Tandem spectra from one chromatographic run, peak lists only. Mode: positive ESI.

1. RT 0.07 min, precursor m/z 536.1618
147.0645 : 3 | 149.0440 : 58 | 167.0544 : 13 | 221.0831 : 13 | 223.0622 : 10 | 225.0417 : 5 | 239.0932 : 6 | 281.0497 : 74 | 299.0602 : 100 | 326.9639 : 5 | 341.0161 : 11 | 344.9745 : 24 | 355.0680 : 2 | 359.0267 : 16 | 415.0345 : 46 | 503.1062 : 2.

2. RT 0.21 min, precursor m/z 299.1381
184.0371 : 3 | 212.0680 : 3 | 214.0836 : 15 | 238.0836 : 8 | 255.1102 : 100 | 299.1361 : 27.

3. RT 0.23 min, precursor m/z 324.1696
128.9529 : 7 | 177.0436 : 5 | 212.0681 : 4 | 227.9242 : 3 | 229.9222 : 2 | 252.9556 : 2 | 253.0943 : 88 | 254.1024 : 3 | 255.1087 : 3 | 255.9555 : 9 | 265.9761 : 2 | 267.0969 : 3 | 279.1109 : 3 | 280.1180 : 3 | 281.1258 : 10 | 281.9714 : 3 | 283.1413 : 7 | 283.9517 : 3 | 283.9691 : 3 | 283.9892 : 3 | 322.0135 : 6 | 322.1519 : 4 | 324.1679 : 100.

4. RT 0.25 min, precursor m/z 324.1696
197.1760 : 10 | 211.2467 : 7 | 212.0410 : 7 | 214.1245 : 7 | 224.0498 : 8 | 238.1875 : 8 | 239.0576 : 7 | 251.2152 : 9 | 253.1070 : 100 | 254.1927 : 12 | 255.1855 : 11 | 262.2589 : 8 | 263.1496 : 8 | 264.2909 : 8 | 265.2236 : 9 | 267.1082 : 25 | 278.3434 : 18 | 279.2502 : 76 | 280.1857 : 49 | 281.1550 : 53 | 282.0096 : 10 | 283.1233 : 22 | 288.2809 : 9 | 289.3117 : 7 | 296.1948 : 14 | 297.1657 : 17 | 306.3151 : 63 | 307.2361 : 51.

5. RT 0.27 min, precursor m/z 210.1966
71.9641 : 5 | 111.1150 : 4 | 125.0918 : 2 | 136.0912 : 3 | 137.1353 : 6 | 138.1014 : 3 | 139.0356 : 44 | 140.0502 : 4 | 150.1525 : 11 | 151.1205 : 5 | 152.1138 : 10 | 165.0777 : 100 | 165.8977 : 8 | 167.1445 : 49 | 168.1353 : 3 | 169.1388 : 7 | 174.9688 : 5 | 187.0924 : 2 | 192.1049 : 13 | 193.1301 : 51 | 193.9688 : 3.

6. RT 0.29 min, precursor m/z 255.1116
81.1100 : 2 | 121.1139 : 2 | 141.1468 : 5 | 142.0931 : 3 | 171.1122 : 9 | 181.9979 : 2 | 193.0042 : 3 | 195.2181 : 4 | 197.1554 : 3 | 199.0915 : 4 | 209.0506 : 6 | 210.1756 : 5 | 211.1304 : 5 | 212.1391 : 8 | 214.1598 : 15 | 219.2652 : 12 | 226.0699 : 100 | 237.1658 : 63 | 238.1376 : 23.

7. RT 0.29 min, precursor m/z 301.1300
212.0688 : 3 | 213.0720 : 5 | 216.0791 : 7 | 227.9228 : 2 | 229.0931 : 3 | 229.9223 : 4 | 230.1005 : 5 | 240.0785 : 4 | 240.2297 : 3 | 241.1029 : 5 | 256.1153 : 2 | 257.1054 : 100 | 258.1287 : 6 | 259.0965 : 2 | 272.1322 : 4 | 284.1236 : 3 | 299.1080 : 5 | 301.1307 : 41.

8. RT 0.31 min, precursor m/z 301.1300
213.0966 : 3 | 214.9970 : 2 | 217.1543 : 2 | 229.0697 : 34 | 230.0637 : 99 | 241.0734 : 4 | 256.1504 : 5 | 257.1124 : 100 | 258.1749 : 28 | 260.0719 : 2 | 272.1562 : 6 | 283.2000 : 5 | 284.0921 : 13.

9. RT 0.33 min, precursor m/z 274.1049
190.0840 : 2 | 201.0161 : 15 | 203.0315 : 100 | 214.0640 : 7 | 214.0836 : 9 | 230.1021 : 6 | 231.0628 : 4 | 231.0923 : 4 | 231.1088 : 4 | 274.1048 : 16.

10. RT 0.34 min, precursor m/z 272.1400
98.9750 : 2 | 158.0215 : 6 | 184.0370 : 3 | 185.0447 : 5 | 186.0526 : 8 | 188.0683 : 3 | 212.0680 : 100 | 228.0869 : 27 | 229.0440 : 2 | 229.0948 : 83 | 238.0832 : 3 | 272.1371 : 37.

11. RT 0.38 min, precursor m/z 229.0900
125.9716 : 3 | 139.9873 : 7 | 140.9951 : 31 | 142.0030 : 7 | 143.9981 : 4 | 144.0186 : 39 | 154.0029 : 22 | 158.0215 : 10 | 159.0056 : 100 | 160.0134 : 4 | 160.0371 : 11 | 161.0212 : 4 | 162.0290 : 18 | 167.0106 : 5 | 169.0262 : 27 | 170.0339 : 5 | 172.0250 : 9 | 176.0081 : 11 | 184.0372 : 5 | 185.0244 : 10 | 185.0450 : 94 | 186.0527 : 8 | 187.0366 : 36 | 188.0457 : 4 | 188.0683 : 12 | 195.0166 : 6 | 197.0323 : 30 | 212.0681 : 46.

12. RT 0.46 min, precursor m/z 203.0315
114.0992 : 31 | 115.0275 : 10 | 116.1382 : 6 | 142.1631 : 9 | 142.9576 : 15 | 157.0783 : 5 | 158.1278 : 3 | 158.9845 : 23 | 161.1127 : 6 | 161.9719 : 100 | 162.9284 : 3 | 184.0826 : 5 | 185.1374 : 7 | 186.1179 : 7.

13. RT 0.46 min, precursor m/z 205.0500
114.9797 : 1 | 116.9953 : 1 | 140.9953 : 1 | 142.9905 : 1 | 143.0108 : 1 | 143.9985 : 1 | 145.0061 : 2 | 145.0264 : 1 | 146.0141 : 1 | 146.0342 : 5 | 159.0219 : 3 | 159.0420 : 1 | 161.0012 : 4 | 161.0197 : 1 | 161.0375 : 4 | 161.0576 : 11 | 162.0090 : 1 | 163.0167 : 3 | 163.0368 : 3 | 164.0245 : 1 | 164.0446 : 2 | 173.0122 : 3 | 174.0401 : 1 | 178.0239 : 1 | 188.0208 : 1 | 189.0636 : 1 | 203.0114 : 13 | 205.0472 : 100.

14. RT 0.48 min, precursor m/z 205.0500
109.8512 : 7 | 117.1525 : 3 | 119.0641 : 3 | 127.0793 : 2 | 133.0834 : 5 | 135.1496 : 2 | 144.0393 : 4 | 144.9364 : 15 | 147.1801 : 4 | 149.1354 : 12 | 157.1661 : 3 | 159.1201 : 4 | 161.0037 : 34 | 163.0293 : 19 | 163.9908 : 100 | 177.9368 : 6 | 182.0664 : 3 | 186.1005 : 3 | 187.1696 : 35 | 188.0165 : 15 | 201.9946 : 3 | 203.0572 : 4.

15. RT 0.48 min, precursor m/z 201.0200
100.9564 : 3 | 114.1147 : 6 | 115.9798 : 3 | 118.9669 : 6 | 125.9717 : 9 | 133.9904 : 2 | 139.9873 : 7 | 140.9952 : 11 | 142.0029 : 47 | 157.0264 : 100 | 159.0057 : 36 | 159.9694 : 47 | 160.0134 : 27 | 170.0090 : 11 | 173.9925 : 12 | 175.0368 : 11 | 177.9799 : 14 | 185.0323 : 13.

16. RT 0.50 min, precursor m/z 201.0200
113.1437 : 3 | 114.0505 : 14 | 157.1174 : 3 | 158.0575 : 2 | 159.9263 : 100 | 183.2047 : 11 | 184.1199 : 2.

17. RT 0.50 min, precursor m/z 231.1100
140.9952 : 7 | 142.9905 : 6 | 143.0108 : 11 | 144.0187 : 5 | 146.0138 : 6 | 146.0343 : 34 | 155.9984 : 5 | 159.0057 : 8 | 160.0372 : 7 | 161.0011 : 21 | 161.0212 : 9 | 162.0530 : 6 | 164.0447 : 15 | 169.0263 : 6 | 174.0414 : 6 | 178.0239 : 11 | 187.0406 : 15 | 187.0605 : 100 | 188.0684 : 6 | 189.0321 : 8 | 190.0840 : 10 | 197.0323 : 13 | 199.0277 : 7 | 199.0483 : 6 | 214.0655 : 8 | 214.0837 : 28 | 229.0472 : 16 | 231.1104 : 56.

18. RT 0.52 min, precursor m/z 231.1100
174.0760 : 10 | 186.9857 : 34 | 188.0717 : 7 | 190.0211 : 19 | 213.1300 : 3 | 214.0066 : 100 | 214.7950 : 2.

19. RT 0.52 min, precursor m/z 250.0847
142.9905 : 1 | 145.0061 : 1 | 145.0267 : 1 | 147.0216 : 1 | 160.0252 : 1 | 162.0146 : 2 | 162.0322 : 1 | 171.0218 : 2 | 173.0375 : 2 | 189.0522 : 1 | 190.0454 : 4 | 204.0137 : 2 | 205.0089 : 4 | 205.0251 : 2 | 206.0065 : 1 | 206.0291 : 5 | 206.0946 : 1 | 207.0242 : 25 | 207.0620 : 2 | 208.0756 : 2 | 233.0583 : 1 | 250.0844 : 100.

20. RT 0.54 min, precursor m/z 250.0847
179.0685 : 3 | 190.1257 : 6 | 193.0544 : 3 | 205.0297 : 17 | 206.0001 : 92 | 207.0066 : 100 | 207.7607 : 3 | 208.9736 : 4 | 215.1382 : 2 | 231.1143 : 3 | 232.1626 : 21 | 233.1269 : 13.

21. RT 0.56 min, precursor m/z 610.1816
149.0441 : 18 | 167.0545 : 3 | 221.0832 : 27 | 239.0938 : 14 | 266.9981 : 5 | 281.0501 : 13 | 285.0083 : 32 | 299.0603 : 20 | 344.9752 : 6 | 355.0681 : 100 | 400.9838 : 11 | 415.0343 : 8 | 418.9940 : 6 | 425.3244 : 5.

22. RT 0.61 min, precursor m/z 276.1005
163.0350 : 2 | 171.0221 : 2 | 173.0374 : 3 | 199.0277 : 3 | 200.0302 : 3 | 205.0089 : 16 | 206.0288 : 3 | 207.0243 : 100 | 208.0743 : 14 | 216.0793 : 3 | 218.0768 : 9 | 231.0426 : 5 | 232.0451 : 12 | 233.0578 : 13 | 234.0606 : 29 | 234.0904 : 2 | 235.0555 : 5 | 244.0854 : 3.

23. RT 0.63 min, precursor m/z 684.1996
149.0442 : 29 | 167.0556 : 3 | 177.9006 : 2 | 194.8489 : 2 | 203.8964 : 3 | 207.0333 : 3 | 217.1895 : 3 | 221.0836 : 34 | 223.0631 : 6 | 225.0419 : 27 | 233.1528 : 2 | 239.0934 : 17 | 281.0499 : 11 | 285.0083 : 22 | 295.1056 : 2 | 299.0601 : 15 | 322.2143 : 2 | 341.0164 : 68 | 355.0684 : 57 | 359.0271 : 100 | 400.9827 : 12 | 415.0390 : 3 | 418.9956 : 5 | 424.9866 : 2 | 429.0867 : 32 | 475.0013 : 5 | 519.7791 : 2 | 583.1119 : 2.

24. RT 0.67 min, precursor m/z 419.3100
127.0128 : 54 | 148.9334 : 9 | 240.9797 : 3 | 246.0789 : 11 | 275.0846 : 100 | 276.0542 : 8 | 277.2547 : 3 | 293.1092 : 30 | 301.2159 : 3 | 312.9580 : 4 | 315.0566 : 3 | 316.0314 : 8 | 331.0349 : 2 | 355.3814 : 3 | 356.1264 : 4 | 359.0427 : 8 | 359.9201 : 5 | 372.7473 : 3 | 375.1179 : 8 | 376.0246 : 9 | 376.9362 : 5 | 377.8601 : 9 | 384.0908 : 5 | 392.8870 : 3 | 398.0202 : 3 | 401.1231 : 21 | 402.1668 : 9 | 408.0493 : 3.

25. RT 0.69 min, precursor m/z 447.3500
99.1220 : 12 | 141.1558 : 53 | 148.9538 : 6 | 246.1138 : 6 | 271.9988 : 4 | 274.2025 : 9 | 277.2083 : 4 | 289.1083 : 100 | 307.2080 : 37 | 343.0225 : 10 | 344.1611 : 9 | 361.2218 : 4 | 363.2479 : 4 | 376.2864 : 6 | 384.1132 : 5 | 387.1312 : 16 | 388.9637 : 4 | 393.3165 : 4 | 402.4569 : 6 | 403.1622 : 14 | 405.2019 : 5 | 406.1125 : 3 | 411.0292 : 3 | 420.2772 : 5 | 429.1717 : 19 | 430.1602 : 15 | 431.1256 : 77 | 438.3629 : 4.

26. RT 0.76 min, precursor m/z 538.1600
149.0441 : 89 | 150.0418 : 13 | 151.0407 : 26 | 167.0547 : 15 | 221.0834 : 15 | 223.0643 : 9 | 239.0922 : 5 | 281.0498 : 63 | 282.0501 : 27 | 282.2781 : 5 | 283.0468 : 77 | 299.0600 : 92 | 300.0599 : 37 | 301.0576 : 100 | 328.9643 : 5 | 342.0172 : 8 | 343.0134 : 14 | 344.9757 : 6 | 346.9722 : 28 | 359.0298 : 8 | 360.0266 : 9 | 361.0241 : 19 | 386.7658 : 4 | 391.0285 : 5 | 415.0345 : 8 | 416.0363 : 10 | 417.0331 : 81 | 505.1039 : 5.

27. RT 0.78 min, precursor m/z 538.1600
281.0365 : 10 | 282.0138 : 9 | 282.9843 : 14 | 418.0820 : 3 | 433.3967 : 3 | 478.1378 : 6 | 505.0717 : 44 | 505.7753 : 3 | 520.2800 : 9 | 521.1415 : 100.

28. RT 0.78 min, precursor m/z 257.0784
98.9750 : 8 | 154.0027 : 2 | 169.0262 : 3 | 172.0496 : 1 | 185.0448 : 2 | 187.0366 : 26 | 195.0416 : 2 | 197.0124 : 1 | 197.0570 : 2 | 200.0560 : 1 | 213.0519 : 2 | 213.0757 : 3 | 214.9511 : 1 | 215.8894 : 1 | 216.0783 : 1 | 216.0988 : 1 | 223.0480 : 4 | 225.0624 : 1 | 228.0691 : 4 | 228.0861 : 5 | 229.9222 : 3 | 232.9008 : 1 | 233.8824 : 2 | 234.8829 : 1 | 240.0973 : 1 | 252.8949 : 1 | 255.0614 : 1 | 257.0782 : 100.

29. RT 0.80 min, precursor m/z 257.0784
99.0781 : 8 | 107.0018 : 5 | 116.1140 : 5 | 121.0308 : 7 | 141.0336 : 7 | 142.9555 : 8 | 145.0865 : 5 | 156.1663 : 4 | 170.8721 : 6 | 173.1687 : 28 | 185.0937 : 12 | 194.2483 : 5 | 194.9729 : 7 | 197.0744 : 11 | 200.1034 : 10 | 207.0963 : 13 | 211.2112 : 9 | 212.0230 : 8 | 212.8563 : 26 | 213.9691 : 19 | 215.8875 : 40 | 221.1766 : 20 | 226.8570 : 8 | 228.0534 : 100 | 229.0004 : 8 | 238.1566 : 16 | 239.1847 : 52 | 240.0735 : 50.

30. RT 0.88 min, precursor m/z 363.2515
148.9894 : 15 | 205.0666 : 26 | 220.1846 : 3 | 224.8484 : 3 | 233.2027 : 3 | 247.0406 : 100 | 265.1225 : 19 | 277.1970 : 3 | 277.9785 : 3 | 280.9378 : 3 | 287.1336 : 3 | 292.2268 : 5 | 300.2303 : 6 | 303.1167 : 15 | 303.9471 : 7 | 304.9670 : 4 | 316.9825 : 8 | 318.0827 : 13 | 319.0347 : 18 | 321.8063 : 9 | 327.1577 : 13 | 332.2792 : 3 | 335.1421 : 3 | 336.0583 : 5 | 344.0303 : 4 | 345.1599 : 35 | 346.2407 : 16 | 353.7185 : 2.

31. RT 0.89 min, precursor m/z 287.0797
97.0044 : 3 | 149.1191 : 17 | 177.0665 : 100 | 201.0156 : 2 | 205.0469 : 21 | 225.0128 : 2 | 227.0287 : 7 | 227.0787 : 9 | 258.0944 : 3 | 259.9691 : 5.

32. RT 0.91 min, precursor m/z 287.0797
147.1201 : 3 | 149.1062 : 6 | 151.0043 : 3 | 172.1492 : 5 | 174.9846 : 5 | 176.1777 : 6 | 177.1242 : 100 | 203.0200 : 5 | 205.0019 : 54 | 222.8813 : 4 | 227.0991 : 73 | 227.9890 : 6 | 229.1800 : 6 | 230.1789 : 5 | 241.1146 : 5 | 242.0453 : 11 | 243.2065 : 20 | 244.0863 : 20 | 245.2975 : 13 | 246.0507 : 31 | 251.8845 : 8 | 258.1173 : 38 | 259.0944 : 3 | 259.8927 : 6 | 265.2229 : 3 | 268.0079 : 4 | 269.1828 : 46 | 270.1392 : 21.

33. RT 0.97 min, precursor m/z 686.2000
221.0639 : 3 | 341.0932 : 18 | 341.9583 : 8 | 343.1341 : 8 | 355.1474 : 13 | 356.1587 : 7 | 357.1278 : 21 | 371.0957 : 8 | 429.0878 : 42 | 430.1130 : 41 | 431.0995 : 100 | 431.8409 : 3 | 445.1945 : 3 | 447.1696 : 9 | 485.8297 : 3 | 588.5405 : 5 | 597.8094 : 3 | 612.6788 : 4 | 624.6855 : 3 | 625.9131 : 3 | 626.5217 : 2 | 627.5768 : 3 | 628.5029 : 4 | 641.6138 : 2 | 652.5359 : 4 | 653.2411 : 3 | 667.9237 : 5 | 668.8403 : 12.

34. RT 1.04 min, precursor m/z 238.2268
99.1118 : 2 | 110.1466 : 2 | 121.1062 : 5 | 122.0745 : 5 | 124.1652 : 4 | 151.1479 : 3 | 153.1858 : 11 | 154.0717 : 5 | 167.0948 : 100 | 168.0287 : 9 | 178.0981 : 3 | 179.0815 : 10 | 180.0843 : 6 | 181.0610 : 4 | 191.1974 : 4 | 192.9884 : 26 | 194.1396 : 10 | 195.0537 : 14 | 196.1768 : 13 | 197.1498 : 9 | 202.2081 : 3 | 210.1209 : 8 | 212.0242 : 2 | 220.0800 : 27 | 221.1050 : 5 | 224.1532 : 6.

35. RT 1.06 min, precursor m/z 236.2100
136.1697 : 4 | 151.1300 : 5 | 163.0326 : 11 | 165.1673 : 37 | 173.9969 : 3 | 176.0967 : 4 | 177.0851 : 5 | 178.0754 : 6 | 179.2277 : 29 | 180.0838 : 3 | 191.2312 : 100 | 192.0878 : 26 | 193.1518 : 23 | 194.9081 : 37 | 208.2177 : 3 | 216.1035 : 3 | 218.0730 : 22 | 219.1250 : 23 | 220.1598 : 2.

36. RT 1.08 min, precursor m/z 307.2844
139.0343 : 6 | 148.9981 : 13 | 152.1565 : 6 | 153.1481 : 77 | 167.1273 : 6 | 171.1598 : 5 | 193.1326 : 5 | 205.1707 : 7 | 207.2282 : 7 | 219.8539 : 16 | 221.2471 : 12 | 224.9679 : 9 | 235.1186 : 5 | 236.1887 : 55 | 237.0666 : 5 | 247.1461 : 15 | 248.1386 : 13 | 249.1619 : 12 | 250.1891 : 7 | 251.2279 : 8 | 261.2330 : 8 | 262.2156 : 33 | 263.1649 : 23 | 264.0754 : 19 | 264.9988 : 15 | 266.0644 : 14 | 289.1822 : 100 | 297.8286 : 6.

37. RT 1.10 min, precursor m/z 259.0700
81.0833 : 4 | 110.9980 : 9 | 125.1045 : 8 | 129.0356 : 5 | 143.1241 : 6 | 153.1600 : 4 | 155.0486 : 5 | 171.0074 : 4 | 175.0772 : 18 | 181.2315 : 8 | 188.0652 : 6 | 189.1953 : 5 | 192.9954 : 5 | 199.0939 : 8 | 201.1943 : 5 | 202.0172 : 10 | 213.1191 : 7 | 214.2242 : 19 | 215.0509 : 13 | 216.0563 : 5 | 218.0763 : 22 | 218.9831 : 4 | 221.0499 : 4 | 230.1173 : 100 | 231.0824 : 6 | 240.0754 : 10 | 241.1635 : 28 | 242.0518 : 64.

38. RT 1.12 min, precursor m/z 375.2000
138.0863 : 12 | 149.1716 : 17 | 170.9117 : 18 | 232.0717 : 15 | 246.1694 : 19 | 258.0920 : 13 | 261.0206 : 26 | 272.1598 : 19 | 275.1888 : 16 | 287.1336 : 23 | 293.1598 : 21 | 294.8912 : 15 | 303.2767 : 21 | 304.1957 : 50 | 312.1936 : 39 | 315.0086 : 66 | 316.0541 : 28 | 319.2035 : 16 | 330.4079 : 81 | 331.1555 : 85 | 333.9241 : 25 | 339.0685 : 15 | 340.0456 : 29 | 352.1566 : 16 | 357.2522 : 100 | 358.1623 : 74 | 359.1170 : 19 | 365.8196 : 16.

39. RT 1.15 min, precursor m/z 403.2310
163.1047 : 4 | 184.0925 : 4 | 202.2312 : 100 | 235.7592 : 9 | 246.0133 : 17 | 260.1120 : 5 | 274.2855 : 5 | 294.0774 : 5 | 302.0906 : 6 | 303.2211 : 5 | 317.1642 : 6 | 319.9905 : 6 | 322.2042 : 9 | 329.2034 : 10 | 332.0637 : 9 | 340.2279 : 11 | 341.9626 : 5 | 343.1980 : 9 | 344.1278 : 14 | 345.1746 : 8 | 357.3522 : 7 | 358.2067 : 20 | 359.1769 : 15 | 360.4009 : 15 | 361.7777 : 22 | 375.2394 : 4 | 385.0165 : 48 | 386.1071 : 15.

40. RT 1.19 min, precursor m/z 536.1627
147.0648 : 4 | 149.0441 : 56 | 167.0544 : 12 | 221.0831 : 11 | 223.0623 : 11 | 225.0411 : 4 | 239.0933 : 6 | 281.0497 : 76 | 299.0604 : 100 | 326.9647 : 5 | 341.0163 : 9 | 344.9747 : 25 | 359.0268 : 16 | 415.0345 : 47.

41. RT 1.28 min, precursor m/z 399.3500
111.0337 : 3 | 128.9440 : 7 | 199.0175 : 17 | 225.1762 : 2 | 255.1294 : 61 | 273.1918 : 16 | 299.0993 : 100 | 299.9473 : 5 | 342.7954 : 2 | 355.2668 : 5 | 381.1650 : 8 | 381.9725 : 3.

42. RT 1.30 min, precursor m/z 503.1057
192.1852 : 14 | 220.9356 : 27 | 281.1265 : 82 | 299.1121 : 20 | 303.2249 : 15 | 317.8856 : 16 | 328.1476 : 13 | 341.1160 : 68 | 359.3293 : 23 | 373.7089 : 13 | 374.3094 : 18 | 396.1203 : 14 | 415.0470 : 88 | 416.4792 : 14 | 424.2994 : 18 | 430.4510 : 31 | 441.2207 : 14 | 442.1568 : 25 | 443.0632 : 19 | 445.2980 : 31 | 446.3137 : 15 | 458.4496 : 70 | 459.2586 : 33 | 459.9986 : 25 | 472.3913 : 16 | 473.9609 : 13 | 484.8520 : 100 | 494.8860 : 13.

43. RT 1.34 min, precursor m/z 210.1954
139.0776 : 12 | 149.9772 : 10 | 165.1137 : 100 | 166.0148 : 3 | 167.1713 : 9 | 192.1253 : 5 | 193.1404 : 4.

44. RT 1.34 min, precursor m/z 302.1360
197.0322 : 3 | 214.0634 : 4 | 229.0471 : 18 | 231.0627 : 100 | 242.1137 : 11 | 259.0939 : 2 | 268.0855 : 4 | 300.0999 : 18 | 302.1366 : 30.

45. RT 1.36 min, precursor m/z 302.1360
205.0139 : 2 | 230.1584 : 3 | 231.0379 : 100 | 231.8931 : 3 | 239.2310 : 4 | 242.1194 : 12 | 258.2174 : 3 | 259.1015 : 17 | 260.9692 : 3 | 267.1561 : 2 | 273.2614 : 3 | 284.1700 : 4 | 285.1887 : 11 | 300.1893 : 4.

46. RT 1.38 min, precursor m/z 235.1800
109.0828 : 6 | 116.1532 : 6 | 119.0312 : 3 | 123.1130 : 8 | 124.1023 : 4 | 127.0782 : 7 | 135.0755 : 6 | 147.1097 : 4 | 149.1402 : 7 | 151.0513 : 26 | 159.1387 : 7 | 161.1429 : 3 | 163.0978 : 6 | 164.0478 : 7 | 165.1569 : 14 | 175.0912 : 13 | 177.1055 : 6 | 179.1476 : 12 | 189.1900 : 13 | 190.0479 : 8 | 191.1141 : 27 | 192.0176 : 19 | 192.9231 : 28 | 193.9633 : 42 | 200.0738 : 12 | 207.1432 : 12 | 217.1987 : 100 | 218.0594 : 45.

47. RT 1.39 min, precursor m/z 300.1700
98.0960 : 6 | 99.1038 : 2 | 169.0260 : 4 | 182.1647 : 4 | 201.0158 : 6 | 203.0319 : 2 | 212.0679 : 14 | 229.0469 : 20 | 229.0956 : 5 | 238.0833 : 3 | 240.0993 : 28 | 256.1180 : 4 | 257.1254 : 3 | 258.8979 : 2 | 266.0896 : 15 | 268.0863 : 4 | 271.1279 : 3 | 298.1045 : 100 | 300.1659 : 3.

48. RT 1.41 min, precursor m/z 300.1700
203.1899 : 3 | 212.0533 : 3 | 216.1419 : 2 | 229.0476 : 100 | 240.1440 : 16 | 254.2563 : 2 | 255.1362 : 8 | 256.2731 : 2 | 257.0972 : 19 | 259.0353 : 4 | 265.1634 : 3 | 271.1995 : 7 | 272.1303 : 2 | 282.1616 : 15 | 283.1852 : 18 | 298.1851 : 6.

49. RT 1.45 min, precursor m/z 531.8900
133.0720 : 6 | 218.9427 : 8 | 313.1931 : 6 | 323.2084 : 8 | 344.3716 : 6 | 351.2402 : 7 | 371.3477 : 7 | 383.3152 : 13 | 389.2761 : 8 | 397.0405 : 12 | 402.2522 : 8 | 417.9800 : 6 | 431.3062 : 24 | 434.3508 : 10 | 440.5076 : 8 | 443.2404 : 7 | 469.2081 : 12 | 471.8590 : 45 | 473.1040 : 14 | 485.3828 : 8 | 487.2574 : 100 | 488.2264 : 14 | 489.3067 : 12 | 491.0222 : 26 | 508.0548 : 17 | 513.3704 : 14 | 514.2010 : 46 | 515.2882 : 43.

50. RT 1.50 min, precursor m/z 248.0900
160.0172 : 5 | 188.0483 : 10 | 203.0114 : 7 | 203.0315 : 2 | 204.0355 : 5 | 205.0269 : 71 | 248.0882 : 100.

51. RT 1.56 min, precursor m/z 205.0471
115.1112 : 6 | 121.1597 : 3 | 123.0991 : 4 | 130.1038 : 2 | 130.9973 : 2 | 133.1638 : 3 | 135.1524 : 7 | 142.9349 : 17 | 144.9898 : 26 | 147.1248 : 10 | 159.0250 : 11 | 161.0379 : 26 | 161.9992 : 5 | 163.9347 : 100 | 177.0407 : 9 | 187.1308 : 40 | 188.1517 : 20.

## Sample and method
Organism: Mus musculus
MS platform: LTQ Orbitrap Velos
Method: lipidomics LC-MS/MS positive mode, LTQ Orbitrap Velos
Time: 1 days
Material: lung
Study: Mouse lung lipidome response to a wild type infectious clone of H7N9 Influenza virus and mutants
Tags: omics, lipidomics, H7N9
